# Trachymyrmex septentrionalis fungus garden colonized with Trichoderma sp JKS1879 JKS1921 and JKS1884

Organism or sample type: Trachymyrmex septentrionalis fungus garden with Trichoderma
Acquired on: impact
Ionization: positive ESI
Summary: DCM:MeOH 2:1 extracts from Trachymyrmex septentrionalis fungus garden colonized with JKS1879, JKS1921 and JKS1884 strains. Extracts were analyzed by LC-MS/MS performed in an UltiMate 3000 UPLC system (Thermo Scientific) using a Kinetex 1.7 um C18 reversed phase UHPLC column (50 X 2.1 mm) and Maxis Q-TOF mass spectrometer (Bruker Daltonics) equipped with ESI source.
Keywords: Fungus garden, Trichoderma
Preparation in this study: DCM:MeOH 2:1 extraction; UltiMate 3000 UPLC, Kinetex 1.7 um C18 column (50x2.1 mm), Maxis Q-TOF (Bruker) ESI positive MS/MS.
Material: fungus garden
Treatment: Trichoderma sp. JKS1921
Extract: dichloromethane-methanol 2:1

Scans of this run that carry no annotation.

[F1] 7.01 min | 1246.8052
1246.805 100
667.641 14
666.640 13
519.260 8
313.170 6
607.256 5
214.149 5
184.065 5
606.284 5
418.785 5
227.186 4
139.082 4
239.137 4
324.129 4
230.110 4
892.414 4
197.136 4
476.745 4

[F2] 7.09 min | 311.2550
311.253 100
309.299 8
177.118 6
199.127 6
245.191 6
139.090 6
108.093 5
204.117 5
309.160 5
147.068 5
199.150 5
133.106 5
207.136 4
254.286 4

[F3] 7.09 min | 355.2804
338.377 100
296.331 74
355.279 52
339.381 20
297.333 13
100.117 6
298.336 4
123.117 3
230.143 3
149.107 2
121.075 2
284.342 2

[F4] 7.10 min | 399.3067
399.307 100
311.297 20
303.184 11
109.050 9
184.078 8
340.362 8
354.255 7
212.228 7
233.136 7
161.132 6
273.141 6
203.194 6
121.010 6
119.085 5
343.667 5
123.085 5

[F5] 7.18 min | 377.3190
157.104 100
377.319 53
159.119 52
149.135 10
158.108 8
171.119 8
142.081 7
197.134 7
253.194 6
160.122 6
107.091 6
251.178 5
183.121 4
211.148 4
155.090 4
121.106 3
252.190 3
237.163 3

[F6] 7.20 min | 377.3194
157.104 100
159.120 42
377.316 40
149.135 16
158.108 12
160.124 8
171.120 8
237.160 8
185.135 5
142.080 4
253.196 4
144.095 4
211.146 3
135.122 3
251.170 3
173.133 3
195.123 3
169.104 3

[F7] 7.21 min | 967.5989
769.482 100
770.483 43
766.445 23
681.397 21
468.279 21
355.204 18
767.453 13
395.269 11
771.489 11
682.398 9
510.336 9
282.181 8
879.538 7
523.317 6
375.225 6
880.565 6
270.147 6
295.230 6

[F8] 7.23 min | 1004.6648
1004.661 100
758.516 7
759.518 3
944.638 2
759.456 1
184.074 1
409.261 1
525.349 1
961.514 1
449.246 1

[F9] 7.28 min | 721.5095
721.510 100
184.075 14
331.192 11
214.120 9
205.117 9
199.152 8
719.459 8
391.258 8
410.223 8
519.291 7
143.118 7
631.375 7
701.449 7
251.117 7
351.178 7
293.208 7
263.128 6
148.072 6

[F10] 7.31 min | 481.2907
481.290 100
355.224 64
356.227 17
373.234 3
357.224 1

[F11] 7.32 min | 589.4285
589.428 100
411.361 35
412.366 10
429.378 2
413.370 1
109.107 1
121.107 1
149.099 1
95.092 1
215.143 1
157.106 1

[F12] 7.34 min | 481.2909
481.291 100
355.223 58
356.228 14
357.231 2
373.232 2

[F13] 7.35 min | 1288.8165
1288.819 100
849.495 5
827.518 3
607.125 2
827.470 2
1043.704 2
828.526 2
467.318 2
1042.640 2
808.490 2
481.286 1
850.491 1
737.463 1
189.133 1
625.224 1
690.615 1
735.460 1
279.084 1

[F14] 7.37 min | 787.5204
184.075 100
127.115 15
151.114 14
109.106 10
169.123 9
187.133 8
133.104 5
185.078 5
345.239 2

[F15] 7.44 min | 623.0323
623.031 100
540.006 99
477.989 41
558.017 34
393.970 21
475.993 20
455.989 18
415.970 15
413.974 13
351.960 12
331.954 11
541.010 11
289.945 8
457.981 7
333.946 6
373.966 5
311.947 5
478.985 4

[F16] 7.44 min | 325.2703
325.266 100
284.336 66
212.004 54
109.033 52
308.074 49
245.188 48
251.129 47
167.092 46
155.140 44
163.145 44
320.281 43
135.042 40

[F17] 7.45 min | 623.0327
540.006 100
623.033 88
477.988 44
558.016 35
393.971 27
475.992 22
455.987 21
413.976 16
415.972 14
331.953 11
541.008 10
351.963 10
457.983 9
289.943 7
311.947 6
290.928 6
353.955 5
269.935 5

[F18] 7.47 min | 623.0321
540.007 100
623.033 96
477.990 41
558.018 34
393.972 26
475.994 22
455.988 22
413.975 17
415.973 14
331.955 14
541.010 12
351.962 10
289.943 8
478.987 6
353.957 6
457.983 6
373.965 5
291.940 5

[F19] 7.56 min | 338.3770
338.375 100
336.356 12
102.100 6
281.281 6
107.065 6
171.083 5
254.136 5
107.091 5
215.030 5
98.102 5
336.188 5
173.098 5
199.049 4
303.235 4
228.116 4

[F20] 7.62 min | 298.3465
298.345 100
209.150 10
96.930 6
123.085 6
145.099 6
144.096 5
253.136 5
230.140 5
145.048 5
259.169 5
282.265 4

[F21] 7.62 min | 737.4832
447.235 100
577.371 32
461.254 28
607.350 26
448.240 24
737.480 20
445.244 20
423.231 17
608.354 16
435.247 15
263.126 15
322.138 14
474.380 14
578.369 14
573.331 12
589.335 11
487.269 11
421.226 10

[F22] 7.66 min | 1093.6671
1093.667 100
933.551 25
947.573 17
319.144 12
934.561 12
589.325 11
667.643 11
1059.664 11
899.557 10
845.485 10
931.576 10
671.382 10
461.246 10
787.450 9
603.347 9
787.497 9
1005.584 9
433.220 8

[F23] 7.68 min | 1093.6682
1093.669 100
933.555 25
934.556 12
1059.658 7
947.570 6
1005.577 6
931.580 5
333.203 5
787.461 5
899.550 5
753.457 4
603.355 4
773.451 4
774.452 4
1091.660 4
915.549 4
627.350 4
935.565 4

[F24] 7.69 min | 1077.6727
1077.672 100
917.565 18
1075.658 12
989.578 10
918.558 9
589.340 7
771.464 7
603.353 6
931.564 6
333.203 6
931.610 6
715.447 6
933.581 5
615.347 5
915.580 5
829.473 5
757.446 5
990.589 5

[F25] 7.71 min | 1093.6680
1093.669 100
933.553 24
934.555 13
627.351 9
773.441 9
1005.581 9
947.570 8
787.465 7
931.576 7
1091.652 7
1006.572 6
899.562 6
753.461 5
948.568 5
1059.656 5
333.204 5
771.463 5
613.327 5

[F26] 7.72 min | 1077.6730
1077.675 100
917.560 25
1075.668 17
771.467 12
918.568 11
1043.679 11
933.571 10
757.453 9
989.603 8
916.591 8
443.241 7
755.462 7
990.584 7
645.361 7
589.338 7
587.355 7
555.328 7
627.348 7

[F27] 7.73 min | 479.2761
479.278 100
355.222 23
477.330 6
95.060 5
109.108 5
165.099 5
143.088 5
136.081 4
207.112 4
224.121 4
299.054 4
364.160 4
271.203 4
231.105 4
274.138 4
356.229 4
205.187 3
343.198 3

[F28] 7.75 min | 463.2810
463.280 100
355.224 55
356.227 13
396.252 2
373.238 2

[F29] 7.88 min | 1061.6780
1061.685 100
1059.659 59
901.565 22
973.568 20
974.586 20
601.331 18
1027.679 17
717.458 17
899.589 16
766.559 15
755.464 15
589.340 15
559.308 14
756.482 14
916.582 14
973.620 13
1057.675 13
975.611 13

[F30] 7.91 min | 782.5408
201.038 100
782.544 91
184.074 76
203.054 68
320.256 53
390.297 52
404.310 39
554.327 34
612.374 33
312.117 30
313.123 28
583.365 25
202.048 23
582.360 20
185.042 20
405.314 18
764.523 17
330.153 15

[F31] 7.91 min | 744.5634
272.258 100
292.260 68
275.236 60
257.227 53
274.253 53
138.094 49
184.076 30
546.477 26
145.106 23
290.248 23
280.263 23
603.526 21
273.256 19
604.543 17
547.498 17
133.107 17
203.182 16
107.091 16

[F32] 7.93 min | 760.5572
138.095 100
272.259 82
184.075 69
290.248 47
257.228 41
308.258 39
274.253 38
275.237 32
273.221 27
292.262 26
278.248 23
156.104 23
126.095 22
291.238 19
546.485 17
261.221 17
245.227 16
145.105 16

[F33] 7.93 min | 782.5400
184.074 100
201.040 82
782.539 71
203.054 45
320.255 44
404.311 33
390.297 33
554.332 30
612.371 26
202.043 25
582.364 23
312.117 21
313.125 21
321.257 18
583.364 16
185.046 16
764.530 12
391.302 12

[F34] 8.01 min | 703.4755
615.382 100
527.295 69
463.267 67
223.132 55
597.377 50
303.156 48
335.218 48
184.075 47
211.058 42
391.242 38
247.134 37
209.116 35
445.259 34
139.040 32
616.387 32
317.209 31
486.296 30
503.296 29

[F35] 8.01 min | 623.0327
623.033 100
540.006 98
477.989 39
558.016 35
475.994 28
393.971 26
455.988 20
413.976 17
415.973 14
331.953 14
541.008 11
351.960 10
289.944 7
457.983 7
353.955 6
287.946 5
620.707 5
269.936 5

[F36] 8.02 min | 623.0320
540.005 100
623.032 100
477.989 38
558.016 31
475.991 25
393.970 22
455.987 20
413.974 16
415.973 14
541.008 13
331.954 11
351.958 9
353.955 7
289.944 5
395.972 5
457.984 5
291.938 5
287.949 4

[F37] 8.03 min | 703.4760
487.266 100
184.076 36
615.388 33
463.269 30
575.357 23
488.273 19
263.127 18
446.257 17
597.373 17
475.269 16
207.100 16
211.060 14
335.219 12
557.344 11
223.126 11
124.091 10
391.250 10
464.273 10

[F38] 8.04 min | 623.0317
540.005 100
623.032 93
477.989 36
558.016 33
393.970 27
455.988 21
475.992 21
413.976 15
541.009 14
415.972 14
331.954 12
351.961 12
289.942 8
353.957 7
478.991 6
457.986 6
373.960 6
269.937 5

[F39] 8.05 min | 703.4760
184.076 100
575.359 45
487.266 45
435.237 21
463.271 20
263.124 19
335.218 18
207.099 15
488.269 14
557.345 14
447.238 14
446.262 12
615.384 12
211.058 12
124.088 11
445.254 11
391.244 9
407.240 9

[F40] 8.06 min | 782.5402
638.386 100
639.387 35
184.075 33
782.541 16
640.393 9
764.524 9
320.254 6
384.166 5
612.374 4
765.529 3
751.523 3
598.357 3
750.510 3
766.531 2
613.368 2
504.330 2

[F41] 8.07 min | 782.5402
638.387 100
184.074 87
639.393 38
782.545 15
384.161 9
764.529 7
320.253 6
640.391 6
750.512 6
612.395 4
458.324 3
125.005 3
201.037 3
598.353 3
202.047 2
780.590 2
765.537 2
280.236 2

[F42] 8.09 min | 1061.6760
1061.678 100
1059.666 70
973.593 52
655.378 31
571.360 26
727.472 25
475.268 21
333.204 21
974.593 21
890.574 20
901.559 20
503.266 20
431.242 20
445.251 20
561.335 20
461.259 19
405.232 19
603.353 18

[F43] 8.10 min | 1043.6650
955.569 100
957.605 100
1041.673 62
515.330 58
431.240 58
643.378 57
673.369 52
545.316 52
885.558 52
1009.662 50
958.596 49
613.377 48
451.314 48
335.220 48
798.488 48
997.611 46
697.438 45
956.593 45

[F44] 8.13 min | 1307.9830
451.317 100
452.321 30
469.328 22
879.650 9
470.331 6
880.654 6
453.324 4

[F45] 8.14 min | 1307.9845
451.318 100
452.321 31
469.328 22
470.332 6
879.651 5
453.322 4
880.655 3

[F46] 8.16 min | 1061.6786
1061.675 100
973.589 59
974.590 38
813.480 17
333.202 16
901.568 16
843.566 13
741.451 13
629.368 12
557.342 12
755.469 12
683.448 12
827.495 11
715.439 11
975.598 11
643.376 11
867.566 10
667.383 10

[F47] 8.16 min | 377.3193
157.104 100
377.319 51
159.119 45
158.107 14
149.133 12
171.121 10
107.090 9
251.179 9
197.135 8
160.119 7
195.118 6
237.164 6
142.081 6
211.149 6
155.087 5
183.118 5
223.150 4
129.075 4

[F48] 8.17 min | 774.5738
184.076 100
138.093 27
286.274 25
290.250 12
126.095 12
308.260 11
573.486 10
278.250 10
273.222 9
274.251 8
291.233 8
145.104 7
147.082 6
156.105 6
233.229 6
275.236 6
185.080 5
274.225 5

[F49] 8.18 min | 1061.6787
1061.678 100
973.589 67
974.595 40
813.478 24
901.568 24
755.467 15
629.364 13
975.597 12
814.483 12
741.455 11
902.567 11
827.492 10
867.569 10
643.381 10
333.203 9
589.336 9
571.352 9
587.354 9

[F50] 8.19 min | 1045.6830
1045.684 100
957.591 48
958.603 31
1043.671 21
797.490 19
557.350 17
629.365 17
333.202 17
885.573 17
883.565 15
335.218 14
755.470 14
886.577 14
741.482 13
645.360 12
959.612 12
785.479 11
389.232 11

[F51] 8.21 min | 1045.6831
1045.683 100
957.592 33
958.592 21
1043.663 17
885.575 16
629.361 13
797.480 10
886.579 10
899.589 9
771.463 9
867.564 9
739.475 9
917.560 9
333.200 9
811.496 8
755.473 8
603.344 8
785.485 7

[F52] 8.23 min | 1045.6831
1045.682 100
957.592 45
958.598 25
885.573 22
797.486 13
886.575 13
755.471 11
959.598 10
811.492 9
1043.665 9
899.585 9
739.478 8
773.476 8
701.460 8
629.368 8
741.462 8
867.561 8
883.567 7

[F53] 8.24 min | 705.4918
184.075 100
487.266 83
575.353 42
463.268 39
617.403 39
488.269 25
557.344 24
423.234 21
263.125 20
618.404 18
207.100 16
335.218 15
435.235 14
391.248 14
335.145 13
475.268 12
464.263 12
577.367 11

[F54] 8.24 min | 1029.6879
1029.689 100
941.605 36
1027.675 35
942.598 21
939.583 21
869.591 21
797.485 17
885.570 14
940.585 12
739.475 12
589.372 11
870.576 11
757.494 11
943.613 11
1011.673 11
883.587 10
741.459 10
685.464 10

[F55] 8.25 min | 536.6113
536.611 100
284.330 3
534.596 1

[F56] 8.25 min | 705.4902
184.076 100
487.268 24
575.356 23
263.124 18
423.236 15
463.270 14
557.345 13
577.365 11
207.100 11
435.234 9
488.263 9
617.409 8
576.351 8
185.078 8
322.140 7
335.219 7
211.059 6
335.148 6

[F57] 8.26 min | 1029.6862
1029.686 100
941.592 36
1027.678 33
939.583 33
942.605 25
757.474 22
683.445 18
869.559 16
884.575 15
943.593 14
885.563 13
937.558 13
867.577 13
829.509 13
851.518 12
449.240 12
617.355 12
994.658 12

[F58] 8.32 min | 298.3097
298.309 100
140.150 7
135.120 5
187.193 5
257.254 5
214.209 4
283.042 4
136.093 4
209.147 4
256.124 4
152.121 3

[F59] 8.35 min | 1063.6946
1063.696 100
903.585 31
904.591 14
1061.687 13
333.204 11
917.597 10
603.349 10
933.559 10
405.225 10
585.336 9
757.493 9
587.361 9
615.350 8
727.439 8
743.460 8
715.437 8
773.445 8
431.238 7

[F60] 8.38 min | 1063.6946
1063.693 100
903.583 19
1061.682 18
934.561 15
904.591 15
933.555 14
729.441 11
901.586 10
773.443 10
917.601 10
613.345 10
643.350 9
450.256 9
628.350 9
741.457 9
743.489 9
589.334 9
627.345 9

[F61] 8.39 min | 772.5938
300.289 100
275.238 59
292.263 59
184.075 54
274.253 45
574.517 30
257.227 30
280.262 21
592.530 21
301.292 18
276.241 17
310.271 16
293.266 14
575.521 12
282.279 12
556.507 11
247.241 10
131.090 10

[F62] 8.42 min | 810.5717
340.393 100
417.254 64
473.315 50
361.188 43
201.037 37
203.054 25
348.286 25
810.576 20
474.323 19
418.325 15
362.196 15
418.260 15
146.985 14
432.345 12
184.075 12
341.402 11
202.045 11
312.114 11

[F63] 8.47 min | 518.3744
361.192 100
417.255 37
305.129 32
362.198 19
473.321 11
249.070 8
418.257 7
363.198 3
306.133 3

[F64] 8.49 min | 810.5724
666.420 100
667.421 36
340.392 23
810.570 21
384.164 11
792.561 8
348.285 7
668.425 7
146.985 5
793.569 5
778.550 4
269.188 4
453.308 4
341.397 4
184.074 4
640.403 4
201.038 3
626.387 3

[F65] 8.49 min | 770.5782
184.076 100
138.094 57
290.247 49
420.347 28
300.291 25
273.224 19
438.359 15
276.266 14
291.238 14
272.233 12
572.507 12
308.257 11
156.105 11
590.510 9
262.253 9
126.098 9
421.350 9
261.222 9

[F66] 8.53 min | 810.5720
666.421 100
667.421 37
810.572 17
668.426 8
792.563 8
384.161 8
348.289 6
146.985 6
340.396 5
778.546 5
793.566 5
640.407 4
184.076 3
486.347 3

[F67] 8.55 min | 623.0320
540.006 100
623.032 97
477.988 36
558.017 31
393.969 22
475.993 18
455.986 18
413.976 13
415.971 12
541.007 12
620.705 11
331.953 10
351.961 9
289.944 7
478.984 6
457.985 5
353.957 5
559.019 5

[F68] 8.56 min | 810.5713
666.423 100
340.393 49
667.429 35
146.985 30
810.567 22
184.073 16
625.521 15
201.036 15
277.217 13
808.568 12
668.435 12
203.052 11
269.187 10
411.359 10
355.411 10
453.316 9
149.101 9
393.345 9

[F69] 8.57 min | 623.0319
540.005 100
623.032 82
477.988 39
558.015 31
393.968 23
455.986 21
475.993 20
415.972 16
413.974 14
541.008 11
331.954 11
351.961 10
620.707 9
289.944 7
457.984 6
478.988 6
353.955 6
333.948 5

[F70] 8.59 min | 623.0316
540.005 100
623.031 95
477.989 41
558.018 34
475.993 24
393.970 22
455.986 19
415.972 16
413.975 15
331.953 14
620.704 11
541.010 9
457.983 8
351.960 8
289.945 7
269.936 6
287.947 6
353.953 5

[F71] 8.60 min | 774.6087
184.074 100
294.279 45
276.266 39
300.290 23
282.280 20
277.255 17
259.241 17
594.547 15
185.079 13
576.529 13
295.281 12
205.198 10
247.242 10
758.603 10
577.533 9
265.254 8
558.526 8
109.106 7

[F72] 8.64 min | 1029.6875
941.601 100
1029.686 86
942.603 67
853.508 48
781.489 31
854.511 29
943.611 23
923.577 22
335.219 19
629.368 18
924.595 17
795.499 16
782.490 16
811.571 14
779.502 13
739.481 13
769.479 13
669.398 13

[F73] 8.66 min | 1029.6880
1029.686 100
941.600 90
942.603 52
629.366 33
781.488 28
335.219 25
853.511 24
943.607 22
755.479 21
795.503 21
757.487 20
643.382 19
669.395 18
699.451 18
717.453 17
683.447 17
763.473 17
869.579 16

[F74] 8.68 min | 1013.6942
1013.693 100
925.611 79
926.608 75
741.494 29
907.585 29
837.515 24
827.568 20
335.216 19
433.256 19
1011.672 18
924.591 18
927.594 18
755.466 16
867.596 16
351.214 15
923.580 15
333.212 15
613.374 14
